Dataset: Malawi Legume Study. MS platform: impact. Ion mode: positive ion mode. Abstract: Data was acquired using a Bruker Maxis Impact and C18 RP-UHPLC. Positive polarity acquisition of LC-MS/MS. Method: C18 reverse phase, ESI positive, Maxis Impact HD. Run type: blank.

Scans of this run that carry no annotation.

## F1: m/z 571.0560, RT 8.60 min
# Product m/z,Abund
81.0301,194
87.0431,77
117.0909,159
175.1329,90
196.9699,69
208.9150,75
215.1490,172
244.1686,118
273.1927,93
302.8069,67
337.1104,75
389.2513,86
414.7718,77
445.9359,67
553.4330,75
568.3791,80
569.2769,73
571.0564,999

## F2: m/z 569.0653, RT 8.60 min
# Product m/z,Abund
101.1004,456
176.1279,691
184.8878,542
187.1278,604
273.1861,493
295.8977,592
306.2083,419
309.3259,419
310.3057,419
327.3408,407
337.0931,444
350.8092,370
389.9174,432
408.2567,370
447.2913,740
566.7287,419
567.3562,999
567.4146,518

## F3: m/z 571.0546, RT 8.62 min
# Product m/z,Abund
81.0318,57
101.0979,61
117.0933,113
175.1345,86
176.1378,89
186.1228,83
215.1432,162
233.1742,63
234.0269,57
244.1664,79
249.1826,63
291.0763,59
302.2037,76
342.2479,74
342.7630,71
482.7597,54
568.3918,106
571.0566,999

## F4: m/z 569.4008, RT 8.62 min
# Product m/z,Abund
99.0790,293
117.0913,999
161.0810,343
186.1266,525
215.1499,363
226.9515,848
233.0325,313
244.1631,363
267.8436,323
291.2136,464
294.9578,333
300.2917,353
305.8392,394
430.2577,313
447.2950,504
566.5757,323
567.2922,434
567.3440,454

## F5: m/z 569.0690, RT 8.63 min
# Product m/z,Abund
81.0320,722
117.0905,999
158.9628,395
175.1335,554
184.8886,411
186.1236,756
215.1453,487
226.9595,554
228.8236,420
233.1750,344
271.2861,336
302.2085,378
309.3239,437
311.3237,319
342.7737,453
344.7793,327
545.3574,319
567.3868,353

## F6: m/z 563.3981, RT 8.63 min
# Product m/z,Abund
135.0999,110
141.0914,107
195.9776,124
224.8860,145
226.9630,234
267.1779,124
282.2784,255
310.3084,234
337.1017,303
352.7677,110
496.3287,117
515.3198,134
559.8541,124
560.3661,289
560.4747,145
560.5195,172
561.3242,999
561.4109,117

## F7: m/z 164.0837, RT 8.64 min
# Product m/z,Abund
79.0538,73
96.0814,131
109.0610,67
120.0570,102
123.0881,185
124.0592,80
124.0885,999
125.0833,150
125.9959,57
134.9693,105
147.0885,102
164.0830,223

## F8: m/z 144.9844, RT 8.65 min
# Product m/z,Abund
104.0451,49
121.9657,999
123.9645,56
131.9609,123
144.9812,353

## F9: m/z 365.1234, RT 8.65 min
# Product m/z,Abund
82.9467,139
90.9752,336
125.1365,229
145.0769,172
147.1150,180
158.9658,516
172.9767,147
180.9631,172
184.8893,164
220.8651,164
226.9519,999
233.0228,188
244.0991,172
252.8735,319
303.0511,213
347.1887,229
347.2779,180
363.1775,401

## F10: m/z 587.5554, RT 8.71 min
# Product m/z,Abund
90.9761,80
99.0790,99
184.8890,243
186.1233,259
217.9550,80
244.1469,122
295.8977,80
313.1971,135
368.9482,128
371.1718,122
407.9588,112
439.1790,80
448.3002,80
454.9207,96
516.1779,90
519.2495,90
567.4615,80
587.5469,999

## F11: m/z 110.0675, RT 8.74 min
# Product m/z,Abund
89.0015,182
97.0085,999
98.9997,176
106.0176,540

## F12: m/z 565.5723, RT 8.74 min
# Product m/z,Abund
90.9698,152
184.8913,175
226.9532,336
281.2934,140
282.2784,999
283.2819,152
284.7917,110
299.3081,265
309.3268,312
310.3122,764
310.3717,155
311.3149,259
327.3319,223
352.8003,128
369.3570,110
397.2304,113
563.3343,170
563.3857,395

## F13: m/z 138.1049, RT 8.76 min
# Product m/z,Abund
80.9453,793
83.0556,911
97.0730,470
98.0625,999
115.9597,647
123.0765,588
124.0810,500

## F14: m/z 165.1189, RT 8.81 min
# Product m/z,Abund
81.0399,38
83.0604,113
84.0421,41
85.0416,53
107.0588,103
123.0784,48
123.0950,105
124.0860,999
125.0748,48
137.0729,31
139.0516,33
146.0740,62
148.0866,206
162.0989,45
165.1150,440

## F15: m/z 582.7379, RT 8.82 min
# Product m/z,Abund
87.0441,999
145.0818,320
175.1350,377
186.1199,858
215.1404,368
233.1747,377
234.1817,330
248.8584,377
255.1566,339
303.9513,377
329.1921,320
360.2434,311
430.3010,386
501.3031,339
507.9220,481
516.8226,339
564.5701,320
579.8727,377

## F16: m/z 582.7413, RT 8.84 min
# Product m/z,Abund
81.0327,999
115.0719,370
117.0929,293
173.1169,258
184.8848,250
193.1966,250
215.1472,241
223.0956,276
273.1964,293
276.9297,327
280.2656,258
321.1540,241
343.1516,241
409.2733,448
430.2844,250
469.8889,293
540.9905,250
579.8920,491

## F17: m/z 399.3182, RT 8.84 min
# Product m/z,Abund
90.9739,306
101.0959,322
161.1387,515
163.0397,403
184.8902,274
226.9577,500
233.0138,322
282.8900,306
283.8338,371
284.8151,274
302.8226,274
315.8097,306
326.9136,548
329.1758,354
350.7980,290
361.2280,306
397.1932,467
397.2904,999

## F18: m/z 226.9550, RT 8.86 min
# Product m/z,Abund
90.9770,999
117.9809,71
126.0745,68
138.9901,85
158.8966,65
158.9597,373
169.0780,46
184.0238,71
186.0721,68

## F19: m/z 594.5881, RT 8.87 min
# Product m/z,Abund
140.0071,82
226.9599,82
236.2022,86
236.2348,390
237.2475,218
252.2634,98
252.8767,152
264.2679,960
265.2746,118
282.2784,397
558.5632,211
559.5765,86
576.5095,118
576.5701,999
577.5728,316
578.5792,91
591.3984,168
594.5954,111

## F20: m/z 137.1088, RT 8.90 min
# Product m/z,Abund
108.0680,90
121.0725,124
132.9603,77
133.9763,85
137.1069,999

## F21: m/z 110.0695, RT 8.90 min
# Product m/z,Abund
88.0031,201
97.0073,347
98.9464,84
105.9984,107
106.0161,165
107.0159,84
110.0710,999

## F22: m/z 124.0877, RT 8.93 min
# Product m/z,Abund
83.0607,21
124.0870,999

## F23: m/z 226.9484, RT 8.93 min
# Product m/z,Abund
90.9767,999
152.0024,73
153.1247,48
158.9672,155
169.0261,35
172.0983,41
173.2030,41
179.9804,100
186.9810,35
189.1094,35
202.9960,33

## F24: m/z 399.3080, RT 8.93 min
# Product m/z,Abund
123.0423,36
184.8879,34
193.0906,51
195.9689,31
226.9321,40
232.0351,31
233.2263,49
234.0207,38
249.0154,39
284.8067,46
317.9806,31
353.2166,31
378.0083,34
379.2938,42
383.2266,30
397.1991,44
397.2971,39
399.3068,999

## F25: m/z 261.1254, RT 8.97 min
# Product m/z,Abund
90.9774,999
158.9635,259
160.0879,234
161.0462,208
186.0923,259
201.1282,311
243.0542,324
246.8923,234
259.1099,234
259.1280,363

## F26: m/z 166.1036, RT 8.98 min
# Product m/z,Abund
81.0423,25
83.0599,44
84.0441,57
120.0991,30
124.0866,999
125.0813,112
127.0816,22
148.0878,65
150.0705,27

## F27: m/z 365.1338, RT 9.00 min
# Product m/z,Abund
90.9785,38
91.9820,19
105.0332,18
112.1477,33
158.9651,29
163.0774,20
184.8869,28
221.2332,31
226.9543,114
231.0660,19
252.8690,23
263.0699,16
275.1039,18
275.1989,21
363.0739,22
363.1817,19
363.2951,19
365.1350,999

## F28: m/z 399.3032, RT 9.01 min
# Product m/z,Abund
136.0960,34
162.9969,37
168.0359,29
184.8889,90
186.0910,36
205.0447,28
241.9751,40
282.8833,41
284.8118,178
329.1575,28
337.1053,36
354.7937,33
379.3207,41
382.9895,28
397.1404,28
397.2574,28
397.2896,93
399.3084,999

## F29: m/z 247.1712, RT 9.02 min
# Product m/z,Abund
80.9498,44
107.0591,40
117.9589,26
118.9652,30
124.0870,999
125.0893,209
148.0887,58
165.1214,46
189.1099,48
190.0264,34
206.1396,61
206.9640,26
207.1140,46
207.1640,26
209.1066,31
220.1652,35
226.1490,37
237.2698,65

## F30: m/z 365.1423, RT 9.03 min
# Product m/z,Abund
90.9774,619
101.0713,112
158.9634,999
172.9865,101
177.0854,112
182.8962,132
184.8905,163
195.1219,155
195.9779,143
223.9861,105
226.9498,821
243.1045,166
252.8742,224
253.1184,116
253.9218,120
270.8817,112
282.9565,135
338.8986,120

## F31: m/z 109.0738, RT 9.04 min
# Product m/z,Abund
92.0496,44
93.0563,48
106.0146,74
109.0759,999

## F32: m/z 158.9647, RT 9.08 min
# Product m/z,Abund
90.9618,163
90.9764,999
117.9589,68
133.0839,47
135.9827,42

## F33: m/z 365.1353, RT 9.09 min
# Product m/z,Abund
79.9501,20
90.9769,197
158.9637,74
175.1417,19
184.8867,45
195.0685,17
195.1024,23
200.1002,18
226.9541,33
243.1071,44
275.0268,26
282.9617,16
311.2461,20
350.1379,21
363.1727,33
363.2150,19
363.3098,29
365.1379,999

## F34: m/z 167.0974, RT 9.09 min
# Product m/z,Abund
81.0448,42
83.0590,33
85.0357,34
124.0617,46
124.0871,999
125.0397,25
125.0876,215
126.0536,49
126.0718,52
148.0862,79
149.0695,48
151.0518,27
152.0016,45
165.1131,25
167.0944,199

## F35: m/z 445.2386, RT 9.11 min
# Product m/z,Abund
108.0897,77
158.9599,56
169.0809,56
175.0329,54
184.8904,81
263.9523,84
295.8890,93
307.1179,56
311.9311,54
320.0620,56
334.1204,54
347.1117,54
371.1741,56
371.9336,68
389.1827,61
443.2572,172
443.3337,974
445.2401,999

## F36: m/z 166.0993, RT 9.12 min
# Product m/z,Abund
83.0589,86
84.0446,67
107.0622,41
108.0021,20
108.0822,22
124.0864,833
125.0696,122
125.0886,72
126.0645,17
127.0798,17
148.0872,188
149.0844,26
166.0971,999

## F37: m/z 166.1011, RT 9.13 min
# Product m/z,Abund
82.0268,20
83.0601,18
84.0454,45
107.0606,36
120.0788,13
124.0867,585
125.0761,68
126.0736,20
141.0901,15
147.0876,14
148.0492,14
148.0872,74
149.0833,17
151.0108,17
162.0020,16
166.0980,999

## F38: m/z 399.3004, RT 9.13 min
# Product m/z,Abund
90.9754,270
175.0330,310
184.8885,999
197.0775,260
203.8949,230
261.1098,310
267.9096,290
269.8579,210
285.8104,270
288.2541,230
298.0146,280
302.8219,230
331.9699,300
356.9789,230
368.9409,270
397.0206,210
397.1823,260
397.2841,290

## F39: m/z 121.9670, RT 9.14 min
# Product m/z,Abund
74.8831,126
98.9493,100
103.9539,84
105.0642,179
121.9649,999

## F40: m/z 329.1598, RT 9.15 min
# Product m/z,Abund
87.9772,74
90.9779,468
95.0404,77
105.0333,65
123.0423,65
126.0257,105
149.0632,108
156.0890,94
158.9624,68
162.9043,162
191.0588,79
193.0539,79
207.1251,187
229.1003,91
255.1246,74
283.1556,94
310.9186,91
329.1573,999

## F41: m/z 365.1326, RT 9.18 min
# Product m/z,Abund
90.9751,27
108.9867,22
141.0704,24
158.9622,118
159.0636,15
162.9968,17
168.0184,14
170.0318,17
226.9529,79
234.0889,19
235.0960,16
236.9229,23
291.1230,18
295.9054,18
309.2824,22
324.3604,17
363.2447,17
365.1371,999

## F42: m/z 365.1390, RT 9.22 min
# Product m/z,Abund
90.9782,56
104.9989,19
158.9667,24
159.0489,20
163.0716,22
167.0816,17
182.9951,17
184.8870,41
223.0470,17
226.9503,124
243.0982,41
252.8816,23
321.9203,28
335.2256,23
350.1897,20
363.1667,20
363.2524,29
365.1353,999

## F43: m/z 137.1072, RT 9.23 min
# Product m/z,Abund
96.0451,77
109.0791,77
137.1059,999

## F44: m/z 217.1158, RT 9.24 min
# Product m/z,Abund
80.9483,999
90.9774,422
130.0236,67
148.9314,91
150.9634,41
158.9615,60
159.0886,57
160.0920,81
163.0991,81
163.1206,52
168.0417,60
174.1138,48
175.1007,41
177.1130,45
179.1078,38
200.1133,67
201.1108,55

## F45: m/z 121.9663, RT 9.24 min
# Product m/z,Abund
94.0658,89
121.9658,999

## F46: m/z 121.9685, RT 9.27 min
# Product m/z,Abund
82.0650,93
82.9327,90
108.9437,57
112.0033,93
121.9659,999

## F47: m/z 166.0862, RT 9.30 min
# Product m/z,Abund
107.0595,33
108.0665,22
109.0742,39
124.0862,999
125.0882,135
148.0845,176
149.0713,69
149.0967,26

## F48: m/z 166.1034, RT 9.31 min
# Product m/z,Abund
107.0603,49
123.0843,25
124.0864,999
125.0794,93
126.0800,23
137.0956,22
148.0882,85
151.0157,31

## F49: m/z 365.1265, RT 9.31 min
# Product m/z,Abund
80.9456,146
90.9777,946
135.9689,216
140.0684,164
158.9675,625
168.0335,234
172.1074,222
181.0810,169
193.0756,146
196.0126,169
206.9653,187
226.9530,999
233.0322,199
243.1060,199
294.1422,164
308.1770,158
363.1340,263
363.1820,181

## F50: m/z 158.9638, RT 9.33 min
# Product m/z,Abund
87.0426,114
90.9766,999
98.0935,39
135.9804,37

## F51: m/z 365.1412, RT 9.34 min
# Product m/z,Abund
90.9767,104
104.0084,12
123.0403,12
125.0244,13
136.0782,15
148.0105,13
158.9629,57
184.9772,11
214.8783,13
226.9508,108
237.1088,15
243.0960,22
252.8768,18
312.3312,12
363.1433,13
363.1840,20
363.2200,19
365.1360,999

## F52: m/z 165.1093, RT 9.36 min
# Product m/z,Abund
84.0446,27
107.0617,157
121.0727,31
121.9189,33
123.0589,43
123.0983,53
124.0865,999
125.0840,113
147.0925,40
148.0860,168
149.0810,45
165.1119,492

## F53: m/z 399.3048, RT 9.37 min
# Product m/z,Abund
80.9487,54
85.9903,38
87.9767,42
90.9751,49
107.9648,30
133.0879,28
148.0061,68
149.0701,29
150.0159,32
175.0320,30
197.0783,53
209.0864,38
264.8646,31
283.2597,42
287.9434,32
397.2964,51
397.3468,50
399.3096,999

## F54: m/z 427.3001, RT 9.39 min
# Product m/z,Abund
90.9754,343
132.9861,55
137.0479,57
158.9647,66
190.0216,119
191.0269,64
191.9014,80
198.1034,51
210.9735,55
216.9303,66
226.9512,347
230.9775,70
233.0295,55
299.0114,55
326.9486,51
409.3256,80
425.2174,64
427.3050,999

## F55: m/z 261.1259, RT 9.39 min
# Product m/z,Abund
90.9766,999
123.9365,217
124.1165,165
125.0394,278
126.0273,817
136.0929,322
161.1021,278
177.1216,191
200.1188,191
203.0923,165
207.1154,191
217.0306,226
259.1833,269

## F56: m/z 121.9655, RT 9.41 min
# Product m/z,Abund
81.0713,47
100.9464,28
107.0628,33
109.0692,47
115.9718,57
121.9658,999

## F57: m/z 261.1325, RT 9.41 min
# Product m/z,Abund
90.9749,40
91.9709,58
92.9803,60
105.0039,34
124.0863,46
126.0287,123
135.0038,119
136.0910,32
161.0985,46
177.0894,38
189.0975,48
190.9664,36
193.0013,36
202.0146,40
218.1393,48
228.8935,32
259.2806,44
261.1310,999

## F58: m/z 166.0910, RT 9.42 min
# Product m/z,Abund
84.0462,54
107.0330,23
107.0608,62
124.0869,999
125.0683,93
148.0851,52
150.0656,24

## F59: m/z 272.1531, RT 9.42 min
# Product m/z,Abund
126.0640,52
145.0906,74
148.0893,103
149.0728,40
156.0718,52
201.0883,65
203.0535,45
204.1133,63
213.1129,52
214.0912,45
215.0875,69
225.0336,43
230.1401,269
231.1214,58
231.1421,110
254.2551,96
270.2769,284
272.1501,999

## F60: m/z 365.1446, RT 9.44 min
# Product m/z,Abund
80.9522,116
90.9774,627
105.0038,157
137.1460,116
147.0358,107
158.9649,834
159.9695,120
167.0674,116
184.8839,206
217.9281,111
223.1062,116
226.9509,999
227.9609,103
297.1519,111
309.0407,111
322.2099,177
326.9607,116
363.1546,128

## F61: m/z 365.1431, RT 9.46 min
# Product m/z,Abund
80.0272,87
90.9766,619
158.9647,999
159.9713,84
162.9810,63
173.0165,67
184.8912,111
193.0860,65
226.9520,424
228.9613,82
230.9831,120
252.8855,72
279.1800,65
298.7323,92
299.9380,92
324.1392,63
363.2123,106
363.3006,67

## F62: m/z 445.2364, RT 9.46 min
# Product m/z,Abund
89.0581,52
123.0404,50
184.8911,57
195.9747,106
196.9710,50
203.0785,57
222.9138,65
226.9546,59
251.0296,68
263.9606,68
278.9783,52
331.9431,90
341.1946,77
399.2337,92
443.1974,56
443.2304,75
443.3310,633
445.2373,999

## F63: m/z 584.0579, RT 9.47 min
# Product m/z,Abund
81.0326,324
157.1234,158
159.0383,187
195.9722,237
216.9207,298
226.9498,187
235.9644,176
242.9235,147
267.1458,129
368.9484,216
399.9352,392
494.9047,439
507.9232,169
559.3906,165
581.2750,248
581.3906,198
582.3663,999
584.0562,723

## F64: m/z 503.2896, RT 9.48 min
# Product m/z,Abund
135.0022,116
138.0605,90
191.0222,96
264.9620,116
265.8911,87
301.0161,96
332.9989,109
345.1440,96
368.8330,119
389.8965,119
441.2747,100
457.1618,90
457.2785,180
501.2000,148
501.2607,164
501.3152,183
501.3634,106
503.2859,999

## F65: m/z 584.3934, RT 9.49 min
# Product m/z,Abund
90.9700,235
99.0415,145
110.0706,137
158.9681,166
168.0370,158
195.9697,282
213.0080,141
227.1038,149
263.9618,196
295.9102,154
380.0067,179
399.9351,188
468.9092,145
494.8985,320
536.8638,175
582.3788,926
582.8707,999
584.3898,444

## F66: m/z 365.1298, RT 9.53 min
# Product m/z,Abund
90.9755,999
158.9636,547
191.0233,106
193.0722,92
194.0759,92
195.0889,158
212.0069,103
226.9510,452
231.0644,103
233.0324,88
243.0971,209
244.0827,84
252.1133,92
252.8822,191
253.9311,136
325.8093,114
355.9661,106
362.3001,92

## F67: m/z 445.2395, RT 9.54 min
# Product m/z,Abund
87.0459,49
90.9746,42
97.0616,51
158.9716,69
208.0619,42
208.9561,42
226.9581,99
243.9431,79
309.2147,45
351.1732,49
375.2500,44
378.9309,57
389.1689,49
390.2005,76
399.2395,89
443.2340,128
443.3317,979
445.2389,999

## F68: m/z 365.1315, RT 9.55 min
# Product m/z,Abund
87.9566,16
87.9747,17
90.9759,96
135.0015,17
147.9306,17
153.0513,16
158.9624,141
195.9700,13
201.1147,16
226.9507,121
252.8884,18
309.1626,17
320.8533,14
333.1795,19
335.2803,13
363.1691,27
363.1946,26
365.1356,999

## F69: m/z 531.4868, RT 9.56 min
# Product m/z,Abund
80.9470,119
83.0567,75
87.9589,70
90.9739,141
158.9628,163
166.1266,85
195.9710,148
215.1700,90
226.9509,695
227.9315,70
357.8754,85
365.1912,75
415.9885,78
444.3864,78
475.2634,78
487.0274,80
490.0627,83
531.4875,999

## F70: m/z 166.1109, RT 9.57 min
# Product m/z,Abund
86.0550,24
105.9919,33
107.0597,33
122.0844,22
124.0867,999
125.0706,56
125.0867,43
126.0640,27
148.0847,53
149.0776,38
151.0141,24

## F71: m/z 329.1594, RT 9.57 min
# Product m/z,Abund
90.9774,243
91.9810,51
122.0782,56
138.0629,51
149.0552,131
151.1438,56
155.9609,49
177.0898,53
184.8905,105
191.0640,70
194.0354,51
207.1251,319
258.9954,61
267.0482,70
269.0825,61
293.2072,56
327.2046,58
329.1557,999

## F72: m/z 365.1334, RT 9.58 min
# Product m/z,Abund
90.9773,142
105.0308,14
116.0454,18
133.0840,16
158.9625,84
161.0187,19
170.0290,16
184.8886,22
226.9518,98
230.9532,18
243.1073,22
251.1279,15
287.9440,17
305.1618,17
329.1730,17
345.2180,16
363.2592,19
365.1356,999

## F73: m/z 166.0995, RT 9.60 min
# Product m/z,Abund
84.0482,27
123.1392,22
124.0875,999
125.0807,122
148.0887,101
166.0979,944

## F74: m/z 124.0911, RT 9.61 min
# Product m/z,Abund
83.0615,999
84.0463,363
107.0577,292
